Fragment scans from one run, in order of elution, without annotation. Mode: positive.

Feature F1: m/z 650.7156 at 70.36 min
strong (>30%): 632.935 633.854
medium (5-30%): 357.420 398.482 631.950
weak (<5%): 301.272 324.399 368.444 590.691 592.783 594.731 618.917

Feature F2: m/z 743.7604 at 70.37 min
strong (>30%): 726.000
medium (5-30%): 323.383 365.442 407.488 519.690 533.749 603.786 645.717 685.960 687.904 707.962 725.008 726.922
weak (<5%): 309.341 379.392 463.703 473.494 477.661 491.661 505.797 547.692 561.839 575.846 589.838 617.833 631.931 655.869 659.956 667.890 669.934 673.859 683.924 686.972 698.027 701.937 711.764

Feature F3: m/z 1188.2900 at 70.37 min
strong (>30%): 580.637 594.653 608.666
medium (5-30%): 581.640 582.644 606.653 607.656
weak (<5%): 352.393

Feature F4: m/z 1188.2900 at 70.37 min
strong (>30%): 580.870 594.865 608.867
medium (5-30%): 581.858 582.842 595.604 606.850 607.873
weak (<5%): 609.562 636.884

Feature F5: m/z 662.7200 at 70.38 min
strong (>30%): 564.754 644.918 645.885
medium (5-30%): 588.825 606.788 627.902 643.912

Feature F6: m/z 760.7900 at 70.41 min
strong (>30%): 184.177 743.061 744.083
medium (5-30%): 703.077 705.105 726.041 728.958
weak (<5%): 281.239 492.823 505.035 524.816 574.947 617.989 701.055 715.029 718.939 725.143 733.229 741.968

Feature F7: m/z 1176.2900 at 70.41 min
strong (>30%): 580.637 581.640 582.643 594.653 595.656 596.659
weak (<5%): 352.392

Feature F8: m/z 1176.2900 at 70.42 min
strong (>30%): 580.875 581.867 582.843 594.878 595.878 596.856
weak (<5%): 1158.437

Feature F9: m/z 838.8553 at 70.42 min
strong (>30%): 726.600 782.662
medium (5-30%): 131.070 670.540 725.597 781.658
weak (<5%): 95.085 109.101 113.059 669.533

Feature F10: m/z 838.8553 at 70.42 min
strong (>30%): 782.975
medium (5-30%): 726.881 782.010 821.099
weak (<5%): 784.105 791.835

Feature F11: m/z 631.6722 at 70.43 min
strong (>30%): 613.868
medium (5-30%): 151.142 379.652 435.682 449.672 463.804 477.681 491.831 505.803 519.814 533.826 547.743 561.832 575.995 614.818
weak (<5%): 225.131 445.796 459.784 487.796 529.847 543.835 557.907 573.794 575.240 595.862 599.971 603.010

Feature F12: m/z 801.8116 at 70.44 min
strong (>30%): 745.893 784.037
medium (5-30%): 756.007 766.051 770.030 785.095
weak (<5%): 517.753 531.358 535.680 545.680 547.821 549.584 581.878 660.837 670.870 727.967 729.133 741.953 743.976 746.969 754.009 755.057 758.038 783.145 787.067

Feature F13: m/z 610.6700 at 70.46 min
strong (>30%): 592.000
medium (5-30%): 593.023

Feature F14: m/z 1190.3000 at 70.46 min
strong (>30%): 580.637 581.640 582.644 608.668 609.672 610.676
medium (5-30%): 595.657
weak (<5%): 296.329 594.652 596.662

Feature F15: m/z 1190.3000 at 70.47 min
strong (>30%): 580.873 581.893 582.877 608.933 609.910 610.895
medium (5-30%): 595.913
weak (<5%): 594.892 596.891 611.687

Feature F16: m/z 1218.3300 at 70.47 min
strong (>30%): 608.668 609.672 610.675
medium (5-30%): 296.330 297.334 352.393 353.396 591.660
weak (<5%): 590.659 592.668 611.682

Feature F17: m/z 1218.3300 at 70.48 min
strong (>30%): 609.253 609.964 610.760
medium (5-30%): 611.900

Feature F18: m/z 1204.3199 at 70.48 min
strong (>30%): 594.653 595.656 596.659 608.668 609.672 610.676
weak (<5%): 296.330 352.393 353.394

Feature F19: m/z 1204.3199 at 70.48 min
strong (>30%): 594.888 595.875 596.874 608.901 609.896 610.882

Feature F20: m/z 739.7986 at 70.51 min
strong (>30%): 609.672
medium (5-30%): 132.138 608.668
weak (<5%): 133.141

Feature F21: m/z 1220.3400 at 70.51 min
strong (>30%): 609.672 610.676 611.679
medium (5-30%): 608.669 612.682
weak (<5%): 297.333 353.397

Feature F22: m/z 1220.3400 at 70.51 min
strong (>30%): 609.951 610.939 611.922
medium (5-30%): 608.942 612.925

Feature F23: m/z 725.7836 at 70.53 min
strong (>30%): 608.948 609.875
medium (5-30%): 594.927 595.926 610.554

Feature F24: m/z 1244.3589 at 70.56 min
strong (>30%): 608.668 636.699
medium (5-30%): 296.332 300.326 356.387 683.582
weak (<5%): 353.812 386.661 414.244 422.753 467.979 481.883 656.548 971.368 1019.847 1046.459 1094.439 1185.351 1215.173 1228.366

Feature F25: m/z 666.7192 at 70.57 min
strong (>30%): 648.980 649.908 650.854
medium (5-30%): 171.110 545.694 550.882 583.787 603.973 607.216 609.821 610.958 611.816

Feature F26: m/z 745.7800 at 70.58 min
strong (>30%): 728.034
medium (5-30%): 604.774 689.919 710.031 727.168 729.059
weak (<5%): 450.682 478.743 479.769 521.733 603.928 661.888 670.202 672.006 685.993 688.002 700.040 702.074 703.932 714.025 715.999

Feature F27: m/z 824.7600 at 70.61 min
strong (>30%): 523.699 524.702 525.670 550.712 551.707 578.736 579.731 808.051
medium (5-30%): 549.742 552.742 553.721 577.932 807.156
weak (<5%): 526.595 580.450

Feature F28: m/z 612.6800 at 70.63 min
strong (>30%): 593.992
medium (5-30%): 353.671 354.669 591.999 594.962

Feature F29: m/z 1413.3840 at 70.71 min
strong (>30%): 806.544 807.161 809.894 835.997 837.826 853.885 856.107 1304.588 1382.541 1396.589
medium (5-30%): 608.936 664.851 708.162 713.743 723.530 783.980 793.964 811.872 814.802 826.308 827.896 854.954 864.412 868.833 874.170 915.172 1076.155 1194.335 1268.021 1278.328 1285.658 1340.491 1356.758 1362.748 1369.603 1397.698

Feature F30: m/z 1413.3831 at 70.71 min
strong (>30%): 805.095 806.046 837.064 851.984 852.999 1353.590 1395.827
medium (5-30%): 515.546 530.608 686.940 706.989 736.944 781.538 783.854 801.951 809.003 809.929 825.752 826.809 829.281 836.395 837.859 940.203 944.048 1120.857 1146.500 1152.142 1159.205 1177.730 1251.447 1315.848 1339.476 1352.684 1378.241 1394.739 1409.886

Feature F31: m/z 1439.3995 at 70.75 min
strong (>30%): 833.296
medium (5-30%): 588.250 647.282 737.089 812.037 837.106 838.917 854.054 862.926 879.916 914.198 1012.779 1100.066 1256.243 1300.477 1310.608 1338.797 1408.672 1422.652
weak (<5%): 353.389 680.099 741.130 815.051 826.792 838.021 873.612 892.149 911.257 938.318 959.086 1095.724 1245.824 1324.660 1329.898 1404.711 1411.725

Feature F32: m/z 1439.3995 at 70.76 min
strong (>30%): 603.932 738.041 755.048 792.925 800.962 813.959 836.047 849.768 851.683 855.066 860.109 878.786 890.089 1075.128 1155.467 1253.481 1379.818 1391.375 1399.861 1404.741 1421.628
medium (5-30%): 513.315 632.860 728.053 728.742 808.928 832.159 838.889 882.075 927.892 1063.419 1065.543 1079.363 1103.464 1380.577 1422.749

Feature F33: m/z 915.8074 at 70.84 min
strong (>30%): 860.079 897.228 898.205 899.235
medium (5-30%): 567.845 577.740 590.750 604.014 614.083 614.878 616.781 617.949 628.784 631.931 632.977 634.048 644.947 649.007 660.943 714.125 804.087 816.463 842.230 852.245 854.221 855.095 856.107 859.134 869.098 870.118 880.292 883.480 884.471 885.235 900.122 901.245

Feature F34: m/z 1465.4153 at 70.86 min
strong (>30%): 858.176 859.204 864.019 879.140 879.966 890.169 907.026 1227.536 1432.708 1434.631 1448.737
medium (5-30%): 311.088 608.930 649.754 761.333 837.975 860.969 866.030 877.125 881.190 911.217 922.095 1127.185 1152.339 1174.126 1226.310 1230.624 1231.753 1265.574 1320.639 1322.724 1336.560 1392.633 1406.798 1422.542 1426.508

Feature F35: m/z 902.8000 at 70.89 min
strong (>30%): 602.739 603.729 604.737 605.723 886.056
medium (5-30%): 575.719 576.713 577.691 601.734 630.752 631.765 868.035 885.161
weak (<5%): 574.764 578.747 606.488 629.781 867.176 886.953

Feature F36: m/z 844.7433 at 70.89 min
strong (>30%): 184.073
medium (5-30%): 140.143 185.078 608.666 798.826 826.848
weak (<5%): 197.036 215.102 321.007 348.869 528.403 556.346 836.358

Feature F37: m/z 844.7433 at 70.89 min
strong (>30%): 608.895
medium (5-30%): 609.514 827.103
weak (<5%): 659.871 826.191

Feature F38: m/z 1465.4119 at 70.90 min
strong (>30%): 780.893 863.061 905.086 976.737 1447.563
medium (5-30%): 345.149 402.367 504.275 552.676 609.871 709.188 737.853 790.937 796.708 824.184 844.857 851.954 852.664 860.965 864.001 880.761 890.083 903.966 1060.249 1197.581 1223.551 1271.639 1279.643 1347.440 1360.611 1377.978 1391.534 1399.463 1404.984 1405.677 1435.590

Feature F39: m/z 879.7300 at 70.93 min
strong (>30%): 597.724 599.761 623.731 625.753 824.005
medium (5-30%): 571.707 575.799 577.823 651.792 721.001 823.073 861.263 862.140
weak (<5%): 578.773 579.859 580.771 598.670 601.806 603.775 605.821 606.774 607.792 664.938 674.996 722.032 735.081 767.933 863.034

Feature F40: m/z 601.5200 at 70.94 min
strong (>30%): 509.707 527.748 545.752
medium (5-30%): 121.038 159.182 163.154 165.207 193.219 201.241 207.240 213.258 289.338 320.778 401.482 410.894 413.404 417.508 475.729 491.697 502.819 505.729 517.951 545.029 556.836 565.821 582.998 583.748

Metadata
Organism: Homo sapiens
Acquired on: LTQ Orbitrap Velos
Time: 24 h
Treatment: icMERS-CoV infection
Method: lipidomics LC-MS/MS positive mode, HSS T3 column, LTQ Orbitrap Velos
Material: primary human airway epithelial cells
Data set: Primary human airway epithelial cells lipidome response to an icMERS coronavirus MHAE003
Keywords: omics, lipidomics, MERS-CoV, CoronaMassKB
